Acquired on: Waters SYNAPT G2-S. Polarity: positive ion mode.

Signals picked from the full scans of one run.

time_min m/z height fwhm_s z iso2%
0.30 280.096 3.7e2 16 - -
0.77 241.031 1.1e3 20 - -
0.77 152.070 9.7e2 41 - -
0.77 123.055 9.6e2 32 - -
0.77 210.088 5.8e2 26 - -
0.86 197.052 6.8e2 17 - -
0.91 223.937 7.7e2 15 - -
0.91 156.065 5.7e2 53 - -
0.99 276.180 5.2e2 28 - -
0.99 280.097 4.9e2 45 - -
1.05 269.159 1.1e3 20 - -
1.05 154.048 1.1e3 20 - -
1.05 218.987 9.5e2 45 - -
1.05 195.111 8.6e2 20 - -
1.05 406.169 8.0e2 24 - -
1.05 358.103 3.9e2 15 - -
1.11 242.077 6.7e2 17 - -
1.19 293.054 1.0e3 20 - -
1.19 224.102 8.2e2 17 - -
1.19 356.142 6.0e2 37 - -
1.19 375.185 4.8e2 25 - -
1.19 182.117 4.5e2 20 - -
1.25 243.170 9.5e2 20 - -
1.33 185.042 9.9e2 25 - -
1.33 152.057 7.7e2 37 - -
1.33 303.105 6.8e2 23 - -
1.39 108.045 1.1e3 17 - -
1.39 167.032 9.9e2 40 - -
1.39 198.087 9.4e2 20 - -
1.47 115.966 7.3e2 28 - -
1.47 209.153 5.6e2 35 - -
1.47 413.264 4.7e2 32 - -
1.47 223.205 4.5e2 37 - -
1.52 209.190 6.3e2 44 - -
1.58 137.987 1.1e3 28 - -
1.58 215.102 8.8e2 48 - -
1.58 150.028 5.5e2 33 - -
1.58 116.951 4.8e2 25 - -
1.72 140.070 1.0e3 24 - -
1.72 312.083 9.1e2 60 - -
